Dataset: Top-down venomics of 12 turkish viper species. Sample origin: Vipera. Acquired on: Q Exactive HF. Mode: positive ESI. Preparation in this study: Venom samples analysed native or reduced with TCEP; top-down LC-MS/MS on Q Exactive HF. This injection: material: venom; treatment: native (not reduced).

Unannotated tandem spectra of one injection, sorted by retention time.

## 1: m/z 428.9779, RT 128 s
91.0579 | 54.0
116.9665 | 36.6
156.9977 | 49.5
157.9976 | 54.1
182.9770 | 100.0
183.9769 | 54.9
183.9803 | 51.8
184.9738 | 49.6
217.2743 | 95.3
223.0081 | 60.6
224.0081 | 69.6
224.0116 | 41.9
225.0050 | 57.6
225.0238 | 65.2
226.0238 | 60.5
226.0272 | 54.2
227.0207 | 73.5
241.0188 | 40.7
242.0186 | 39.8
242.0221 | 40.6
243.0156 | 69.9
250.9843 | 41.4
252.0030 | 37.5
252.0064 | 53.9
252.9999 | 45.2
267.9979 | 35.0
268.0013 | 43.1
274.9883 | 99.7
292.9989 | 37.9
295.9962 | 37.8
321.9726 | 34.0
321.9753 | 47.0
339.9861 | 57.3
360.0282 | 44.8
361.0254 | 38.2
365.9654 | 44.5

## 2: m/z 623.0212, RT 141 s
74.0970 | 3.6
183.1623 | 2.4
185.1594 | 2.6
186.9915 | 2.7
218.9426 | 3.5
218.9443 | 7.3
218.9462 | 18.2
218.9484 | 8.8
218.9498 | 13.4
218.9511 | 10.2
218.9525 | 6.0
218.9539 | 3.6
230.9813 | 12.5
230.9984 | 2.6
248.9919 | 10.9
249.0091 | 2.2
255.9812 | 2.9
256.9776 | 16.5
273.9918 | 18.2
274.9882 | 100.0
275.9918 | 4.6
292.0024 | 8.4
292.9987 | 23.6
303.3292 | 8.5
343.9969 | 2.3
344.9936 | 5.6
368.9936 | 2.9
394.9729 | 5.1
411.9875 | 11.4
412.9836 | 53.5
413.9864 | 3.6
429.9977 | 17.1
430.9942 | 62.8
431.9974 | 6.1
453.0135 | 2.0
454.0102 | 2.6

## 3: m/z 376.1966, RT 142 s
84.0814 | 2.2
85.0654 | 4.3
123.1171 | 3.2
129.0184 | 14.6
173.0254 | 4.9
186.1127 | 2.4
201.0394 | 3.1
219.0655 | 5.5
219.0673 | 4.5
230.1024 | 2.1
236.0766 | 31.8
258.0973 | 2.1
276.1078 | 100.0
277.1112 | 8.1
320.1341 | 3.9
376.1966 | 59.8

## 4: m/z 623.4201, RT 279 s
74.0971 | 100.0
89.9102 | 4.6
119.0586 | 4.6
143.1734 | 4.7
147.1856 | 5.1
158.8742 | 4.4
183.1624 | 43.3
184.1658 | 5.7
185.1594 | 16.6
216.9004 | 4.5
216.9049 | 8.0
216.9080 | 11.5
216.9094 | 12.5
219.0677 | 8.5
219.0690 | 16.2
219.0705 | 35.8
219.0723 | 42.6
219.0746 | 23.4
219.0775 | 9.7
219.0813 | 5.8
219.0975 | 5.9
219.0988 | 7.6
219.1010 | 14.4
219.1034 | 5.0
219.1047 | 4.8
252.9576 | 5.1
266.2781 | 4.5
303.3295 | 25.0
358.8321 | 4.5
377.7847 | 5.0
386.0465 | 4.6
471.2208 | 4.6
508.2862 | 4.6
544.7243 | 4.5
603.2497 | 4.4
621.6933 | 4.8

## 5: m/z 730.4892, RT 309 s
68.0901 | 7.0
71.9843 | 7.0
74.0971 | 19.5
106.8779 | 6.9
110.0094 | 6.8
115.0552 | 7.1
183.1625 | 43.2
193.8560 | 7.1
201.1695 | 7.0
206.7835 | 7.2
219.0576 | 100.0
219.0594 | 44.9
219.0607 | 18.6
219.0882 | 15.4
219.0904 | 14.9
239.0462 | 6.9
252.0690 | 7.0
284.9003 | 7.0
303.3289 | 30.0
350.6665 | 6.9
380.0372 | 7.1
386.1252 | 7.1
386.6818 | 7.1
412.6577 | 8.2
426.2645 | 7.5
439.4489 | 7.5
472.9735 | 8.5
500.1732 | 8.4
516.6907 | 8.5
518.7412 | 6.9
565.8301 | 7.0
581.6764 | 8.7
659.8279 | 6.7
718.2131 | 7.3

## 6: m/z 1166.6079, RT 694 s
219.0352 | 1.9
219.0368 | 3.9
303.3295 | 1.3
559.3217 | 5.0
616.3432 | 3.4
713.3959 | 9.7
714.3998 | 2.3
727.3288 | 1.9
744.3555 | 3.2
802.4225 | 2.1
838.3974 | 2.6
855.4241 | 4.0
884.4758 | 1.7
899.4752 | 6.6
900.4791 | 2.2
909.4708 | 3.3
910.4746 | 1.4
926.4973 | 9.4
927.5010 | 3.6
937.4662 | 1.9
954.4920 | 2.7
972.5028 | 1.7
1027.5334 | 2.8
1028.5383 | 1.3
1052.5294 | 5.8
1053.5322 | 2.5
1069.5559 | 9.8
1070.5590 | 5.1
1106.5767 | 3.2
1107.5796 | 1.6
1122.6191 | 1.7
1124.5867 | 7.6
1125.5901 | 4.5
1149.5820 | 20.3
1150.5854 | 10.7
1166.6086 | 100.0

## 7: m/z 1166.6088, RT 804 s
217.0023 | 37.9
217.0044 | 11.3
217.0060 | 6.7
217.0140 | 6.3
217.0157 | 10.7
217.0171 | 19.1
217.0183 | 18.8
217.0196 | 8.6
303.3297 | 15.0
559.3216 | 3.7
616.3435 | 2.9
713.3957 | 12.0
714.3995 | 2.2
727.3279 | 2.5
744.3555 | 5.5
855.4240 | 4.8
884.4754 | 2.4
899.4748 | 7.2
900.4782 | 4.1
926.4976 | 8.5
927.5012 | 2.3
937.4658 | 3.5
954.4916 | 3.7
1027.5334 | 2.4
1045.5028 | 2.2
1052.5291 | 6.0
1053.5322 | 2.8
1069.5557 | 7.3
1070.5609 | 3.3
1106.5769 | 3.7
1124.5874 | 10.9
1125.5906 | 5.2
1131.5707 | 2.7
1149.5819 | 16.4
1150.5851 | 10.9
1166.6086 | 100.0

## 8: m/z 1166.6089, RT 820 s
219.0659 | 6.8
219.0674 | 14.4
303.3308 | 3.2
559.3215 | 4.6
560.3251 | 2.3
616.3433 | 3.9
713.3957 | 12.0
714.3993 | 4.0
744.3550 | 4.6
855.4233 | 3.4
856.4271 | 2.4
884.4754 | 2.5
899.4753 | 5.2
900.4788 | 3.1
909.4701 | 3.9
910.4745 | 2.6
925.4539 | 3.2
926.4974 | 8.1
927.5009 | 4.2
937.4656 | 2.6
954.4916 | 3.0
955.4761 | 2.6
972.5031 | 2.3
1027.5337 | 2.5
1052.5294 | 5.2
1053.5322 | 3.7
1069.5560 | 9.5
1070.5598 | 8.0
1106.5748 | 4.2
1124.5870 | 9.8
1125.5902 | 7.2
1126.5930 | 2.7
1149.5822 | 21.0
1150.5852 | 14.8
1151.5879 | 4.9
1166.6084 | 100.0

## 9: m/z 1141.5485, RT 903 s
126.8376 | 3.7
126.9490 | 1.9
219.0505 | 8.7
219.0520 | 21.6
303.3303 | 6.7
462.2691 | 2.4
516.9803 | 2.4
519.2906 | 1.7
538.2504 | 2.1
559.3218 | 5.1
577.2205 | 2.4
616.3433 | 4.3
713.3963 | 9.3
714.3995 | 3.7
719.2946 | 11.9
738.3458 | 2.1
770.3760 | 1.8
795.3165 | 2.1
807.7837 | 2.1
830.3632 | 8.2
831.3676 | 3.3
848.3732 | 2.2
899.4749 | 4.0
900.4781 | 3.8
901.4365 | 18.7
902.4406 | 6.5
929.4315 | 4.6
947.4417 | 3.1
948.4457 | 5.7
1029.5039 | 2.6
1044.4954 | 16.1
1045.4976 | 7.1
1046.5018 | 5.0
1097.5582 | 4.3
1123.5370 | 2.0
1141.5481 | 100.0

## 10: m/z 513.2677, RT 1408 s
55.0657 | 0.9
57.0293 | 3.1
74.0971 | 0.9
80.9485 | 3.6
82.9455 | 1.2
95.9577 | 0.9
101.0169 | 1.0
161.8385 | 0.9
168.1411 | 0.9
174.8027 | 1.0
219.0003 | 6.4
219.0018 | 12.0
219.0039 | 5.6
256.2980 | 1.0
270.9310 | 1.0
277.2313 | 1.1
280.9623 | 3.0
295.1518 | 1.4
303.3286 | 2.7
303.3312 | 1.6
335.2761 | 0.9
338.0829 | 0.9
338.9208 | 3.4
340.9176 | 1.2
373.9205 | 1.0
405.7877 | 1.0
410.3975 | 0.9
431.3835 | 0.9
441.2097 | 6.4
441.9891 | 0.9
442.2131 | 1.8
442.8852 | 0.9
483.8052 | 0.9
488.9675 | 1.0
508.3941 | 1.0
513.2674 | 100.0

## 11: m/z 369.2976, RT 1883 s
75.0267 | 5.0
91.0579 | 3.8
93.0372 | 9.5
116.0530 | 100.0
117.0525 | 5.1
117.0563 | 3.7
134.0634 | 24.4
219.0549 | 3.3
219.0566 | 5.9
303.3297 | 2.1
306.2792 | 2.6
369.2976 | 89.0

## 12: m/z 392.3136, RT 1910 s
57.0706 | 0.9
74.0971 | 0.9
80.9485 | 0.6
89.0603 | 1.9
98.0776 | 0.9
196.9800 | 0.7
250.1779 | 29.5
251.1812 | 2.4
264.1935 | 21.7
265.1969 | 2.2
281.1726 | 0.6
303.3285 | 0.7
303.3312 | 0.6
347.3033 | 0.9
392.3135 | 100.0

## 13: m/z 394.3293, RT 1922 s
80.9485 | 0.8
236.1623 | 4.9
237.1656 | 6.0
250.1779 | 1.8
251.1813 | 2.2
265.1970 | 1.0
281.1725 | 1.3
303.3308 | 1.3
394.3293 | 100.0

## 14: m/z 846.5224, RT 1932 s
74.0971 | 2.1
77.0522 | 3.1
219.0464 | 7.4
219.0481 | 10.6
303.3304 | 4.7
693.4761 | 100.0
694.4794 | 27.9

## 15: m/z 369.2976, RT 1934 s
75.0267 | 4.0
91.0579 | 6.6
93.0372 | 10.8
116.0530 | 100.0
117.0526 | 5.0
117.0563 | 2.9
134.0634 | 23.4
216.9509 | 6.4
216.9531 | 3.1
216.9595 | 3.1
216.9608 | 3.9
216.9620 | 2.8
285.0099 | 3.9
303.3294 | 2.6
306.2794 | 2.2
369.2977 | 71.6

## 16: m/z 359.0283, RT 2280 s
51.9519 | 5.7
58.9435 | 5.6
73.0475 | 20.6
91.0579 | 86.5
92.0575 | 20.3
92.0613 | 9.8
93.0548 | 32.0
135.1512 | 5.8
143.1332 | 5.5
182.9992 | 5.7
185.1378 | 5.6
190.0258 | 6.0
198.8050 | 6.2
219.0489 | 26.6
219.0504 | 100.0
238.1916 | 6.2
240.8004 | 5.8
244.9790 | 5.8
256.9076 | 5.9
257.7979 | 5.5
260.2501 | 6.8
261.9160 | 6.1
274.2376 | 5.6
285.2793 | 6.3
287.0067 | 29.2
288.0063 | 32.9
288.0101 | 9.5
289.0036 | 10.0
303.3303 | 28.8
305.9171 | 5.5
313.2177 | 5.7
336.2292 | 5.7
337.1322 | 5.9

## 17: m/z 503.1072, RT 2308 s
73.0475 | 6.3
91.0580 | 49.9
149.0450 | 23.4
167.0556 | 78.6
168.0553 | 3.3
239.0952 | 13.4
248.9385 | 2.3
281.0514 | 11.0
282.0509 | 2.4
283.0306 | 3.4
299.0619 | 100.0
300.0615 | 15.1
300.0653 | 3.3
303.3301 | 22.1
326.9657 | 2.7
344.9766 | 31.0
345.9761 | 6.0
358.3999 | 2.0
359.0287 | 12.7
373.8190 | 2.1
406.6959 | 2.0
415.0367 | 7.9
475.9268 | 2.2

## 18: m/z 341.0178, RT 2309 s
73.0475 | 26.8
91.0579 | 100.0
92.0612 | 2.0
93.0372 | 2.3
116.0530 | 3.3
219.0526 | 2.2
219.0538 | 10.0
268.9785 | 2.0
285.0098 | 4.2
286.0095 | 2.0
299.0618 | 29.3
300.0615 | 6.5
303.3303 | 3.2
324.9867 | 7.6
341.0179 | 3.7

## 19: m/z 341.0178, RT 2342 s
73.0475 | 30.1
91.0579 | 100.0
92.0575 | 3.8
93.0371 | 2.5
114.0737 | 2.9
116.0529 | 4.6
219.0518 | 2.5
219.0533 | 12.7
283.0304 | 2.1
285.0097 | 6.7
299.0618 | 27.6
300.0612 | 6.7
301.0585 | 3.9
303.3305 | 3.0
324.9865 | 6.6

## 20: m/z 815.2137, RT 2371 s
60.0444 | 6.8
73.0474 | 31.6
91.0579 | 90.7
136.8234 | 6.9
141.9296 | 6.5
165.9235 | 6.8
167.0555 | 42.4
219.0545 | 29.3
219.0563 | 100.0
219.0852 | 13.3
219.0875 | 23.0
219.0887 | 22.2
221.0846 | 9.3
225.0431 | 21.2
239.0950 | 39.2
253.2112 | 6.6
254.1949 | 6.9
281.0513 | 10.7
285.0097 | 60.7
299.0617 | 78.8
303.3307 | 26.8
340.2517 | 6.5
344.9764 | 9.1
348.8118 | 7.1
353.6892 | 6.7
355.0700 | 44.1
359.0286 | 19.8
415.0366 | 12.0
467.1071 | 7.3
555.5958 | 6.7
689.9694 | 6.8
703.3944 | 7.3
704.7563 | 7.0
722.1100 | 9.7
767.9901 | 7.0
807.7771 | 6.7

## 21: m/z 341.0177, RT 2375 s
73.0475 | 33.9
91.0579 | 100.0
92.0575 | 2.5
114.0737 | 2.9
116.0529 | 4.3
219.0548 | 2.8
219.0562 | 13.8
268.9784 | 2.0
281.0514 | 3.3
285.0097 | 9.6
299.0619 | 32.8
300.0614 | 3.9
301.0586 | 4.2
303.3309 | 3.5
324.9866 | 7.4
